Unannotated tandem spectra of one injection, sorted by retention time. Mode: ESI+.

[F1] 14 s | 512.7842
164.9315 21
174.8962 97
180.9038 41
196.8791 100
198.8770 19
212.8535 11
254.9504 12
256.9772 13
298.8269 31
316.8350 35
334.9171 21
396.7941 43
398.7893 10
414.8075 15

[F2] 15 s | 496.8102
158.9218 31
164.9306 18
180.9042 100
180.9738 43
198.9857 64
216.9945 24
240.9966 88
259.0063 21
282.8506 30
300.8643 35
301.0172 39
372.8682 17
380.8174 21
390.8763 24

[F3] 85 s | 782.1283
144.0810 100
145.0841 9
161.1083 19
162.1078 4
622.0298 16

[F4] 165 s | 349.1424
84.0814 63
86.0993 54
110.0597 53
122.0592 100
140.0680 92
146.0616 79
152.0696 58
178.0467 54
183.0892 55
190.0529 100
227.0801 53
254.0817 76
331.1251 65
347.1465 70

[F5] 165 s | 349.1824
81.0686 8
84.0832 9
101.0610 8
122.0633 9
144.0788 10
146.0598 12
173.1035 7
178.0511 10
190.0490 10
225.1018 7
231.1130 7
254.0836 7
333.1035 7
349.1837 100

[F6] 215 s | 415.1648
171.0357 2
189.0442 3
209.0492 18
210.0511 2
227.0598 60
228.0632 8
245.0701 100
246.0743 10
247.0761 2
263.0801 75
264.0849 7
265.0840 2
281.0920 5
415.1653 7

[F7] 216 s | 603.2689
209.0498 1
227.0592 24
228.0636 2
245.0701 41
246.0756 4
263.0811 64
264.0859 8
281.0895 5
415.1638 100
416.1664 20
417.1671 4
419.1549 2
433.1728 2
434.1747 1

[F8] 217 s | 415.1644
153.0233 5
171.0365 3
189.0428 7
209.0479 13
227.0589 61
228.0639 7
245.0699 100
246.0724 11
255.1237 3
263.0813 70
264.0838 5
413.2145 4
413.2494 9
415.1627 7

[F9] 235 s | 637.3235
287.1366 30
303.1337 25
304.1365 10
305.1515 33
321.1452 48
322.1466 16
325.1581 15
329.1561 10
333.0618 59
343.1652 40
344.1737 100
345.1765 23
469.2590 13
637.3250 43

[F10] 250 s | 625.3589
331.9537 2
344.1752 2
393.9723 3
413.9763 3
455.9891 2
468.2489 5
475.9944 3
477.9902 6
540.0056 12
541.0087 2
558.0170 4
593.3323 4
622.0287 100
623.0319 25

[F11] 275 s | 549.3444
126.0889 1
261.1090 2
285.1602 1
299.1756 46
300.1829 100
301.1862 19
302.1882 3
406.2482 1
424.2589 12
425.2670 22
426.2693 6
427.2735 2
547.3516 2
549.3436 32

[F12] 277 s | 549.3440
183.1191 2
261.1117 3
299.1756 41
300.1838 100
301.1900 19
302.1941 3
423.2543 2
424.2611 13
425.2683 21
426.2729 5
427.2764 2
546.2729 2
547.3503 2
549.3442 32

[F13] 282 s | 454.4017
86.0974 6
95.0871 6
114.0914 12
135.1160 5
137.0575 8
145.0999 5
189.0941 8
199.1816 11
209.0781 12
216.2052 9
237.1083 7
341.3238 6
395.3729 9
454.4004 100

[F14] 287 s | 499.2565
171.1184 5
173.1314 5
199.1759 4
231.0933 5
239.1231 4
251.0930 8
269.1067 39
287.1175 50
288.1200 8
305.1266 100
306.1305 15
323.1377 9
497.3197 4
499.2567 10

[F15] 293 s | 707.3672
197.0787 3
290.1023 6
397.1761 5
421.1773 3
439.1877 14
457.1950 16
458.1996 6
564.2705 7
565.2689 4
580.2659 4
582.2831 34
583.2891 11
705.3444 5
707.3677 100

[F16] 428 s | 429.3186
95.0872 9
109.1032 9
119.0852 6
121.0991 7
133.1039 9
145.1032 7
159.1154 5
173.1328 6
175.1479 8
177.1635 9
189.1676 5
201.1639 10
409.3465 5
429.3185 100

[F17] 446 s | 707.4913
123.0422 8
211.0940 4
223.0926 10
239.0907 5
295.1564 6
309.1302 5
329.1562 5
381.1910 5
707.4920 100

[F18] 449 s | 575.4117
97.0643 3
123.0424 12
137.0556 6
139.0092 4
157.0242 4
181.0848 6
211.0944 4
251.1244 4
253.1475 4
311.1471 4
325.1659 3
327.1505 4
329.1575 3
575.4155 100

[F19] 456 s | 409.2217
107.0886 41
109.1010 33
137.0599 41
175.1131 42
179.0685 40
189.1263 42
201.1625 40
203.1447 100
217.1594 97
219.1770 36
223.0924 36
237.1093 45
349.1674 33
407.2040 41

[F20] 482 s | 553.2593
123.0429 9
151.0725 6
179.0684 5
181.0801 5
195.0973 11
209.0759 8
223.0940 6
237.1108 7
255.1142 5
295.1549 13
309.1305 5
419.1781 5
551.2698 8
553.2572 100

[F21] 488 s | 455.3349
121.0647 7
123.0432 18
137.0570 9
164.0833 3
181.0828 10
185.1336 3
193.0853 5
209.0810 6
237.1125 6
255.1197 5
267.1195 7
281.1375 4
295.1532 5
455.3351 100

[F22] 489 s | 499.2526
90.9771 10
121.0616 11
123.0411 24
137.0556 12
181.0851 20
195.0997 13
235.1296 15
237.1099 28
251.1238 10
253.1050 10
295.1468 10
381.2968 11
497.2858 17
497.3463 100

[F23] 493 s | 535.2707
123.0403 3
137.0603 2
163.0703 2
195.0994 2
197.0811 3
237.1045 2
367.1723 2
419.2132 2
463.2889 3
476.2673 3
477.2740 2
507.2770 4
533.3552 2
535.2723 100

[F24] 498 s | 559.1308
123.0421 12
137.0578 4
181.0849 10
195.0988 10
197.0757 11
237.1080 7
251.1262 6
255.1232 4
279.1231 5
283.1132 4
295.1505 9
311.1436 6
557.2869 7
559.1299 100

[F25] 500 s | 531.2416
123.0423 33
137.0571 41
195.0946 26
197.0793 45
207.1002 32
211.0976 30
239.0874 35
255.1207 30
285.1254 30
435.2577 46
447.2166 44
506.2284 52
507.2771 100
529.3727 24

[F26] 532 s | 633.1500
123.0415 10
137.0568 5
181.0817 7
184.8919 5
195.0997 6
197.0785 4
223.0962 4
235.1264 4
237.1109 3
311.1483 5
329.1619 6
357.0691 4
631.3210 3
633.1494 100

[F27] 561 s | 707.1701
123.0421 6
179.1043 3
183.0648 3
195.1000 3
200.9500 3
209.0799 4
235.1329 4
237.1064 4
327.1433 3
349.1613 3
351.1816 3
355.0661 3
705.3668 3
707.1688 100

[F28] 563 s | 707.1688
123.0419 11
137.0572 7
175.0333 4
179.0630 6
193.0832 4
197.0796 8
209.0799 4
211.0934 4
223.0631 5
237.1086 9
293.1431 7
295.1537 7
369.1923 4
707.1688 100

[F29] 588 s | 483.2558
123.0418 90
179.0687 42
181.0843 33
193.0848 30
195.0992 59
223.0934 31
237.1100 100
238.1149 24
251.1247 25
295.1515 51
311.1476 24
353.1956 24
481.2392 34
483.2574 34

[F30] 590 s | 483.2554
123.0421 58
177.0874 28
179.0681 29
181.0839 34
193.0850 20
195.0996 44
209.0779 28
235.1306 26
237.1113 100
295.1513 59
351.1797 22
353.1937 25
481.2452 38
483.2555 30

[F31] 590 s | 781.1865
123.0421 11
137.0568 7
193.0816 8
195.0990 10
197.0784 11
209.0790 8
226.9482 8
237.1089 15
253.1419 8
309.1660 7
311.1458 7
381.1884 8
421.2226 8
781.1866 100

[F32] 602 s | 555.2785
123.0430 100
137.0568 48
179.0679 28
181.0837 43
193.0845 35
195.0984 49
197.0784 32
209.0777 25
237.1097 84
238.1122 22
251.1223 28
295.1518 45
309.1679 23
555.2811 26

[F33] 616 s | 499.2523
123.0421 95
137.0564 30
179.0685 38
181.0837 67
193.0828 35
195.0995 59
197.0799 36
209.0799 30
223.0928 39
235.1324 45
237.1100 100
251.1265 42
295.1508 41
497.2768 29

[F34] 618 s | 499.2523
123.0426 100
137.0578 31
179.0682 38
181.0843 47
195.0993 42
197.0789 36
223.0951 35
235.1301 44
237.1098 83
251.1248 48
295.1507 51
309.1646 26
311.1456 24
497.2690 38

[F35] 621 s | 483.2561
123.0427 91
137.0575 43
179.0682 41
181.0841 44
193.0837 33
195.0988 51
223.0953 28
235.1302 38
237.1094 100
251.1253 41
293.1699 27
295.1519 75
481.2445 35
483.2573 41

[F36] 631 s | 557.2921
123.0423 73
179.0661 44
181.0842 53
193.0818 38
195.0993 74
197.0787 40
209.0787 39
223.0956 35
237.1089 100
251.1257 39
253.1416 39
295.1525 62
311.1497 46
557.2906 36

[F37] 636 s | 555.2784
123.0417 87
137.0585 37
179.0672 37
181.0835 69
193.0857 40
195.0992 74
197.0785 37
209.0765 34
235.1326 34
237.1099 100
251.1241 41
295.1544 70
311.1469 39
555.2776 36

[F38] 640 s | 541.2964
123.0416 100
137.0573 34
181.0829 90
195.0989 45
209.0770 38
223.0952 33
235.1293 39
237.1103 82
251.1253 43
295.1501 87
351.1761 32
353.1909 29
539.2903 38
541.2913 34

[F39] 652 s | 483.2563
123.0416 66
137.0573 28
179.0686 55
181.0835 35
195.0984 53
209.0775 32
235.1304 24
237.1099 100
251.1261 24
295.1506 58
353.1938 23
481.2375 24
481.2724 27
483.2539 32

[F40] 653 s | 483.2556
123.0421 88
179.0676 53
181.0845 66
195.0988 68
209.0791 37
209.1165 30
221.1147 36
235.1292 34
237.1095 100
255.1213 26
295.1505 76
353.1915 31
481.2397 24
483.2608 36

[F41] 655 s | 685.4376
123.0418 4
179.0675 3
181.0840 3
209.0795 3
216.9233 3
237.1116 6
251.1247 3
253.1028 3
255.1215 3
295.1568 3
323.1471 3
369.1903 3
381.1894 3
685.4370 100

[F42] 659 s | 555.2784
123.0425 100
158.9638 44
179.0677 40
181.0835 40
195.0997 57
197.0774 29
216.9247 28
235.1302 28
237.1101 93
251.1261 54
295.1501 54
309.1664 28
311.1460 49
553.2872 30

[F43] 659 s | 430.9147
90.9775 42
123.0419 36
156.9872 10
158.9650 100
179.0672 11
181.0837 17
197.0795 19
209.0811 14
211.0950 10
226.9517 44
237.1130 19
295.1154 17
297.1328 13
429.3246 22

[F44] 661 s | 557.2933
123.0419 100
137.0575 42
181.0833 57
195.1010 42
197.0796 40
209.0771 38
221.1146 32
237.1107 67
251.1260 50
255.1205 32
295.1493 44
311.1439 36
555.2802 34
557.2950 41

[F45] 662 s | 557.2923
123.0426 95
137.0574 43
158.9655 48
179.0688 38
181.0826 78
193.0845 44
195.0994 51
209.0787 38
226.9533 42
237.1084 100
251.1263 49
295.1525 65
311.1484 49
557.2904 50

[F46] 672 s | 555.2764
123.0420 97
137.0575 52
179.0693 47
181.0837 77
193.0833 37
195.0991 62
197.0793 37
209.0775 39
216.9198 38
237.1098 93
251.1243 64
295.1503 100
311.1471 41
553.2959 44

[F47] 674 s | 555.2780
123.0421 73
181.0843 51
193.0834 35
195.0996 42
197.0788 40
209.0795 42
216.9203 38
235.1282 29
237.1109 100
251.1263 32
295.1519 53
309.1648 37
311.1482 34
553.2916 41

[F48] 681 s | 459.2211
121.0620 16
123.0419 100
137.0570 58
165.0522 21
179.0678 24
181.0838 25
183.0615 16
193.0825 17
195.0993 20
197.0792 47
237.1109 30
255.1194 29
269.1351 25
325.1587 15

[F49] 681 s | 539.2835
123.0424 37
137.0577 15
179.0690 16
181.0837 21
195.0986 26
235.1316 14
237.1108 36
251.1267 18
281.2961 20
282.2799 100
283.2845 19
295.1512 26
299.3062 18
539.2858 17

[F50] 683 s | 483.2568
123.0418 86
177.0876 27
179.0680 41
181.0837 56
183.0634 25
193.0824 46
195.1002 64
209.0778 28
223.0949 41
235.1322 30
237.1106 100
251.1281 34
295.1539 59
483.2538 43

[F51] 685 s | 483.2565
123.0426 60
137.0582 25
179.0679 38
181.0833 45
195.1004 41
197.0775 21
209.0795 26
223.0943 29
235.1326 28
237.1103 100
251.1244 29
295.1533 49
353.1944 25
481.2432 24

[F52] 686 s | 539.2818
123.0412 54
177.0887 23
181.0843 47
193.0835 31
195.0992 42
209.0802 22
235.1320 26
237.1098 63
282.2802 100
293.1365 31
295.1531 54
351.1783 22
537.2679 22
539.2776 24

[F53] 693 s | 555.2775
123.0419 100
137.0582 39
179.0689 28
181.0828 55
193.0846 38
195.1005 51
197.0782 43
223.0950 28
237.1098 82
251.1270 35
295.1533 56
311.1495 39
553.2955 28
555.2794 35

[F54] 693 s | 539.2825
123.0425 77
179.0680 30
181.0844 56
193.0834 41
195.0997 39
209.0785 27
223.0950 31
235.1311 28
237.1091 100
251.1260 57
282.2785 44
295.1540 51
537.2553 31
539.2872 31

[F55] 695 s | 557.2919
123.0423 57
137.0567 46
179.0701 22
181.0842 49
193.0850 26
195.0994 43
197.0781 26
237.1105 100
251.1263 24
293.1717 22
295.1518 35
311.1447 27
555.3156 25
557.2951 26

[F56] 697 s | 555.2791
123.0421 100
179.0680 38
181.0845 62
195.0986 43
197.0782 45
209.0797 38
226.9501 41
237.1104 100
251.1253 44
295.1504 52
309.1653 30
311.1485 36
369.1873 29
553.2932 30

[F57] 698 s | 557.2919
123.0422 100
158.9663 28
179.0690 29
181.0827 53
195.0991 72
197.0774 28
226.9528 27
235.1323 34
237.1101 87
251.1261 29
267.1215 27
295.1536 47
311.1481 49
557.2898 40

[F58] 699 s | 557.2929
123.0421 100
137.0582 33
158.9639 29
181.0826 52
193.0847 27
195.0990 60
197.0803 36
237.1101 74
251.1245 30
253.1049 26
255.1209 26
295.1522 41
311.1483 52
369.1909 25

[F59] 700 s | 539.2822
123.0418 95
158.9630 28
181.0834 53
193.0840 28
195.0998 34
209.0783 35
235.1304 40
237.1117 100
251.1268 30
282.2805 35
295.1517 72
307.1507 27
353.1957 40
539.2792 32

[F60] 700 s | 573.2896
123.0415 100
137.0568 37
181.0859 46
193.0844 24
195.0994 38
197.0770 62
237.1101 99
253.1413 27
267.1184 24
311.1466 36
329.1596 27
369.1892 23
571.3114 29
573.2883 31

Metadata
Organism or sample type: Rhinoceros unicornis
MS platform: maXis
Study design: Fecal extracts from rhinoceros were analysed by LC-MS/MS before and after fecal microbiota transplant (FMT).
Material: feces
Extract: methanol
Method: maXis C18 UHPLC positive
Data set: SD Zoo - Rhino FMT - Maxis
Repository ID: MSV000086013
